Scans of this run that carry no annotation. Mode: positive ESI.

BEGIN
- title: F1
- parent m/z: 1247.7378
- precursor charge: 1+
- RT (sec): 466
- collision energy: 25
M/Z  Abund
106.9559  14
134.9611  25
134.9719  61
146.9820  20
296.2384  13
359.7292  14
554.2998  13
579.1981  28
719.3906  33
754.1793  15
953.5468  45
1010.5912  76
1094.3207  15
1172.6770  22
1173.6595  23
1199.7114  23
1214.7404  1000
1215.7209  21
1247.7362  329
END

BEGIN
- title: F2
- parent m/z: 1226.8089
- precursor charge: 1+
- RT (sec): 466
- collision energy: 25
M/Z  Abund
203.1069  51
217.1587  15
219.1743  36
259.1694  1000
275.1651  17
415.1775  16
617.2714  10
899.6027  15
END

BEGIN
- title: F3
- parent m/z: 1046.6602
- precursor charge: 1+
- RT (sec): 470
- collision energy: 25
M/Z  Abund
884.6069  116
1046.6606  1000
END

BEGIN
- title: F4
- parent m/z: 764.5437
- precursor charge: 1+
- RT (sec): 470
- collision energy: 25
M/Z  Abund
81.0705  16
95.0860  21
109.1014  13
176.9923  28
184.0734  89
195.0032  1000
272.2962  11
570.5479  108
592.5303  52
623.5084  23
764.5432  98
END

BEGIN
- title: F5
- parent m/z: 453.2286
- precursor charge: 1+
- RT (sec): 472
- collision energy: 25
M/Z  Abund
102.1282  1000
146.0453  47
216.9985  42
428.0591  51
END

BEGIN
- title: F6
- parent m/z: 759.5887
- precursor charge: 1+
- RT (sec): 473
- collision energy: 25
M/Z  Abund
81.0707  37
83.0861  32
85.1018  26
95.0860  49
97.1016  16
109.1016  23
121.1015  22
123.1172  14
135.1172  12
149.1324  12
184.0735  190
185.0771  74
186.0781  48
225.2218  34
254.2861  14
272.2970  54
299.2588  14
346.3336  37
570.5477  1000
END

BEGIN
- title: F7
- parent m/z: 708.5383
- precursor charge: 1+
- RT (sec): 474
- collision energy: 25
M/Z  Abund
177.1387  5
184.0738  8
708.5391  1000
END

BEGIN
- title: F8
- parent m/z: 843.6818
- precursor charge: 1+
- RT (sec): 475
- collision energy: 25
M/Z  Abund
102.1283  1000
181.0770  19
184.0731  81
198.9754  30
206.1763  21
570.5551  29
630.9916  29
785.5029  31
786.5166  68
END

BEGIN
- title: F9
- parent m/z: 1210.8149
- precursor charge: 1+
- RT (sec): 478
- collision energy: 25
M/Z  Abund
203.1067  43
217.1595  14
219.1747  18
259.1695  1000
260.1729  12
415.1732  24
471.2391  14
527.3011  14
563.2283  10
899.5963  10
END

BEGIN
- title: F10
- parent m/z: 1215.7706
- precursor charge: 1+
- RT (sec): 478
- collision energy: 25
M/Z  Abund
135.0748  16
135.0863  56
143.9535  6
214.2312  7
259.1712  11
331.1404  6
488.4158  7
584.1570  7
703.4176  15
733.4268  8
937.5696  22
1162.7212  8
1215.7701  1000
END

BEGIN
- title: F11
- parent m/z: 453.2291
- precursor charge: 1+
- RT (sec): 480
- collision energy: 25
M/Z  Abund
102.1283  1000
108.0206  46
128.1655  41
134.0531  46
191.8915  43
357.8169  42
END

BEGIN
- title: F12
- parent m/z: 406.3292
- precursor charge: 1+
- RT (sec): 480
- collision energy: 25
M/Z  Abund
103.0890  89
242.0488  85
269.7814  99
360.3245  1000
406.3287  966
END

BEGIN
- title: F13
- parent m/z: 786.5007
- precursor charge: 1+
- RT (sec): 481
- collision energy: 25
M/Z  Abund
81.0708  29
86.0972  43
95.0863  35
120.9664  333
121.1016  24
131.0853  24
145.9983  46
146.9823  61
164.0086  597
176.9930  23
184.0734  316
185.0769  22
186.0781  24
198.9746  347
216.9852  30
339.2881  78
424.0695  20
461.2063  43
543.4937  24
601.5186  108
603.4762  37
623.5013  106
645.3717  29
645.4860  1000
645.5964  26
667.4833  30
727.4667  46
743.4623  250
END

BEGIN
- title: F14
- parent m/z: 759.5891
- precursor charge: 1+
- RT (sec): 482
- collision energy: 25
M/Z  Abund
86.0970  88
184.0737  1000
185.0771  275
186.0783  216
218.0142  54
279.9855  64
325.2229  54
340.2924  99
360.9217  61
570.5498  427
690.1108  61
END

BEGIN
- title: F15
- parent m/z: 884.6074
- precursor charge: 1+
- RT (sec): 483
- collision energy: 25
M/Z  Abund
184.0739  7
365.1057  6
722.5526  11
884.6077  1000
END

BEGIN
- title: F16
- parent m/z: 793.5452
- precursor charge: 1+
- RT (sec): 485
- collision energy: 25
M/Z  Abund
86.0972  275
104.1071  20
120.8577  12
146.9819  234
151.9125  12
184.0736  226
185.0768  29
219.7824  12
339.2899  39
340.2917  41
502.4962  22
520.5115  14
542.4915  942
542.5568  13
542.5779  24
543.4937  19
588.5069  30
588.6003  13
610.4891  96
666.4839  1000
666.5882  16
725.4268  20
725.5577  861
725.6684  13
725.6906  21
734.4823  57
793.5547  71
END

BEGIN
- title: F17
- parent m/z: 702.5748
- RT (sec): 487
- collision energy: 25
M/Z  Abund
86.0972  34
104.1074  13
125.0000  19
184.0736  1000
561.4894  23
END

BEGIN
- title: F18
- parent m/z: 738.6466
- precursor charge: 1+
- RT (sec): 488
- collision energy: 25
M/Z  Abund
86.0971  41
104.1075  10
125.0001  19
184.0735  1000
END

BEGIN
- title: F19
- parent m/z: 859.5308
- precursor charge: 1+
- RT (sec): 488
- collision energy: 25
M/Z  Abund
81.0706  24
83.0862  16
86.0971  28
95.0862  24
97.1016  17
109.1019  14
110.0218  11
120.9665  37
125.0004  12
184.0736  671
185.0770  82
203.0533  17
207.9984  180
209.0022  11
265.0090  29
265.2531  10
283.0192  1000
577.5201  161
599.5012  38
652.5348  16
674.5226  41
859.5239  112
END

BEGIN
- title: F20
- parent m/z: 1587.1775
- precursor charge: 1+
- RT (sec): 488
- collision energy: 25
M/Z  Abund
80.6176  56
86.0972  207
97.4813  60
104.1076  17
144.8340  10
146.9820  112
154.0801  11
184.0734  65
405.7702  11
520.5070  12
542.4058  15
542.4915  721
542.5579  13
542.5765  21
543.4927  35
545.4534  14
666.4835  925
666.5788  16
666.5991  27
667.4843  31
725.4260  26
725.5572  1000
725.6678  14
725.6917  24
726.5521  25
728.5190  19
884.6048  12
END

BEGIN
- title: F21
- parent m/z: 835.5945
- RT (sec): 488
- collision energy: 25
M/Z  Abund
86.0971  57
87.1005  12
124.9999  21
184.0736  1000
185.0771  334
186.0780  209
187.0819  20
651.5349  25
835.5933  45
END

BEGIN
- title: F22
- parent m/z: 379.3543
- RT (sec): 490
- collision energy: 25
M/Z  Abund
205.8102  10
306.1861  9
323.2925  17
379.3547  1000
END

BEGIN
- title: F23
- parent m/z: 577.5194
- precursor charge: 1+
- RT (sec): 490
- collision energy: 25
M/Z  Abund
79.0548  22
81.0707  302
83.0863  220
85.1020  130
93.0704  35
95.0862  370
97.1018  179
99.1176  16
107.0858  24
109.1016  192
111.1173  82
121.1015  121
123.1172  104
125.1326  27
135.1171  103
137.1330  55
139.1111  11
149.1320  46
151.1479  32
163.1481  14
165.1642  25
219.2109  31
237.2222  43
239.2372  61
247.2421  23
265.2524  75
267.2684  31
577.5173  1000
END

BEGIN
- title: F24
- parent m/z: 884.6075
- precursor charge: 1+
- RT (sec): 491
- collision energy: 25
M/Z  Abund
86.0972  28
125.0003  9
184.0735  462
207.9979  8
221.1556  10
283.0197  26
319.8704  5
622.3746  12
722.5547  8
808.8719  5
884.6074  1000
END

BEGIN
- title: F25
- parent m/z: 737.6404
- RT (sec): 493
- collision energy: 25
M/Z  Abund
86.0971  40
125.0001  20
184.0736  1000
END

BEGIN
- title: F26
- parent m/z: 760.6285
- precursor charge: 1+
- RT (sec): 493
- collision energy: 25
M/Z  Abund
77.9500  56
86.0962  238
146.9820  167
184.0736  103
537.5709  25
555.5801  18
577.5635  1000
701.5559  814
760.6296  315
END

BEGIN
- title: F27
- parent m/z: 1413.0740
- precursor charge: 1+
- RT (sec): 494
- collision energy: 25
M/Z  Abund
86.0971  38
104.1075  10
125.0000  13
184.0736  1000
185.0771  72
198.0890  17
706.5384  95
707.5421  89
1413.0754  51
END

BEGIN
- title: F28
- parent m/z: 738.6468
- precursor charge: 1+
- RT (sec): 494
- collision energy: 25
M/Z  Abund
86.0971  39
125.0002  17
184.0735  1000
185.0771  143
END

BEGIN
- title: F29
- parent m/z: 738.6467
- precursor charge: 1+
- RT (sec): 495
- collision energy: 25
M/Z  Abund
86.0971  40
125.0001  17
184.0735  1000
END

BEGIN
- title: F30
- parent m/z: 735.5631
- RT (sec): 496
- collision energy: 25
M/Z  Abund
86.0972  45
87.1005  18
125.0000  20
184.0736  1000
185.0771  344
186.0780  262
187.0817  36
735.5641  57
END

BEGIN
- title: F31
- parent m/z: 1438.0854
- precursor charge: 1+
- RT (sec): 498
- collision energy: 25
M/Z  Abund
86.0971  45
104.1076  12
124.9998  12
184.0735  1000
198.0893  19
706.5385  80
732.5543  89
1438.0902  40
END

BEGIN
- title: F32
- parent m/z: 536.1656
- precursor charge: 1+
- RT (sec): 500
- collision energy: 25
M/Z  Abund
91.0581  39
149.0451  154
167.0557  217
221.0847  31
223.0638  53
225.0418  23
239.0949  82
281.0511  116
297.0826  11
299.0620  1000
326.9646  11
341.0184  12
344.9767  127
359.0288  136
415.0372  237
503.1081  58
END

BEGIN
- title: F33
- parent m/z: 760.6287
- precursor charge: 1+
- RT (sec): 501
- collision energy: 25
M/Z  Abund
77.9505  33
86.0971  208
87.1002  10
104.1071  11
125.0001  21
146.9819  123
184.0736  1000
185.0771  221
186.0781  80
537.5690  16
555.5834  11
577.4933  11
577.5635  650
701.5558  523
760.6319  202
END

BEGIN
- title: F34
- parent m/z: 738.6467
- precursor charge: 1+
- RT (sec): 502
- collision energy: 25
M/Z  Abund
86.0972  42
125.0002  21
184.0736  1000
END

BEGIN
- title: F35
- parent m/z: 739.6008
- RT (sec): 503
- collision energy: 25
M/Z  Abund
86.0971  45
125.0001  19
184.0736  1000
185.0771  104
END

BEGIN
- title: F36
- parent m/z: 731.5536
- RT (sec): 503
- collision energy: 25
M/Z  Abund
86.0971  41
125.0000  10
184.0736  1000
185.0773  44
186.0782  12
END

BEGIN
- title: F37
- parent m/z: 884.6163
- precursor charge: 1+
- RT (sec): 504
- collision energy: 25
M/Z  Abund
86.0971  52
125.0000  20
184.0736  1000
884.6158  24
END

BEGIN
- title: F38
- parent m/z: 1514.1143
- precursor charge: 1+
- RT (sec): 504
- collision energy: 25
M/Z  Abund
86.0972  70
104.1076  10
125.0000  18
146.9821  44
184.0736  1000
198.0892  26
732.5549  74
754.5341  14
755.5393  18
780.5466  13
781.5583  14
782.5679  89
1514.1201  28
END

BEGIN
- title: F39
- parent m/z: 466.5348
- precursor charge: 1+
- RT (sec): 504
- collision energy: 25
M/Z  Abund
97.4792  16
97.4860  12
412.3174  6
455.4499  5
466.5352  1000
END

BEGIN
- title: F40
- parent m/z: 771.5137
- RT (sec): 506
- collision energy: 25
M/Z  Abund
81.0709  13
86.0971  112
87.1005  12
125.0000  19
146.9823  21
162.9559  165
163.9603  12
176.9920  13
184.0735  1000
185.0772  121
195.0032  465
550.4886  11
577.5161  46
599.5001  24
647.4974  19
712.4418  95
771.5075  107
END

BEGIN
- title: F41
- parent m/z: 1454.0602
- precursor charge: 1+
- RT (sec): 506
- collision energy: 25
M/Z  Abund
86.0972  56
125.0003  13
146.9820  96
184.0735  1000
185.0771  64
549.4868  19
550.4913  14
571.4711  46
572.4729  42
695.4609  37
696.4659  29
732.5528  81
733.5573  96
754.5359  69
755.5392  65
END

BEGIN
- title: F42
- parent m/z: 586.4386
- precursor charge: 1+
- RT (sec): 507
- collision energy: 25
M/Z  Abund
362.1867  20
418.2511  195
474.3138  1000
474.3706  16
530.3766  551
586.4384  180
END

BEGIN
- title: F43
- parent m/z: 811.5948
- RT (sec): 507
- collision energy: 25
M/Z  Abund
86.0971  65
87.1005  15
125.0003  28
184.0736  1000
185.0771  343
186.0780  246
187.0812  25
207.9983  54
811.6004  42
END

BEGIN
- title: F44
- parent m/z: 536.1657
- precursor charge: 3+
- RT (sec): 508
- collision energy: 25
M/Z  Abund
91.0581  30
97.4798  14
149.0451  83
167.0556  224
190.0717  11
221.0850  19
223.0640  42
225.0429  21
239.0954  94
250.2528  24
262.2531  314
280.2643  43
281.0511  84
297.0829  20
299.0619  1000
341.1087  11
344.9770  69
359.0294  128
415.0371  274
415.0926  14
488.4823  12
503.1080  167
518.4962  49
519.1381  33
536.1629  23
END

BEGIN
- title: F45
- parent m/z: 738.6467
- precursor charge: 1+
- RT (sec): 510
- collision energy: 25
M/Z  Abund
86.0971  40
125.0001  17
184.0735  1000
END

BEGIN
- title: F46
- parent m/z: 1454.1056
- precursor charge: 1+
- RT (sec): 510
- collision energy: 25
M/Z  Abund
86.0971  235
146.9819  618
184.0735  475
439.2235  13
549.4883  181
571.4700  544
695.4626  515
732.5530  57
754.5359  1000
END

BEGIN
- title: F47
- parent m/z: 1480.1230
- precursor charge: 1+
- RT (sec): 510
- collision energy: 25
M/Z  Abund
86.0971  376
87.1005  18
95.0861  16
125.0003  14
146.9819  1000
147.9853  27
184.0735  978
185.0773  56
265.2524  11
439.2229  22
467.2535  13
575.5043  172
576.5082  128
597.4860  567
597.5721  11
598.4893  463
645.4841  10
721.4785  451
722.4801  357
732.5490  37
733.5510  27
758.5697  44
759.5710  51
780.5518  755
780.6839  10
781.5555  793
781.6833  11
END

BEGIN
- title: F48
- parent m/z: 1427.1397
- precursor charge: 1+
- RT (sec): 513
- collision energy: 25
M/Z  Abund
86.0971  202
146.9819  211
184.0735  131
522.5216  33
544.5069  602
667.4763  15
668.4993  998
724.5599  11
725.5609  12
727.5727  1000
END

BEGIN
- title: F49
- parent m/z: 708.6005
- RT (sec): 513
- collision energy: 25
M/Z  Abund
86.0972  48
87.1004  13
104.1071  10
125.0000  22
184.0736  1000
185.0771  369
186.0780  264
187.0812  34
264.2689  14
END

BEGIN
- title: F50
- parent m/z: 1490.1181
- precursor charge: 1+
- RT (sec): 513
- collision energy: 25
M/Z  Abund
86.0971  52
104.1075  12
125.0002  19
184.0735  1000
198.0890  18
732.5539  78
758.5703  73
1490.1265  25
END

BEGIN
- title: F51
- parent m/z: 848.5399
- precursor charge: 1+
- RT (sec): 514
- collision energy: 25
M/Z  Abund
86.0971  292
88.0439  14
95.0860  18
146.9819  676
167.0823  14
184.0740  59
192.2040  15
222.0138  25
230.8524  13
575.5034  177
580.6475  16
597.4858  741
597.5659  13
721.3503  21
721.4786  553
780.5520  1000
780.6866  24
848.5376  17
END

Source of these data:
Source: Homo sapiens
MS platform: Thermo Q Exactive Orbitrap
Method: positive ion mode
Strain: RCC4
Genotype: STBD1 knockdown (shSTBD1)
Material: renal cancer cells
Medium: DMEM with 10% fetal bovine serum
Extract: methanol-chloroform lipid extraction
Title: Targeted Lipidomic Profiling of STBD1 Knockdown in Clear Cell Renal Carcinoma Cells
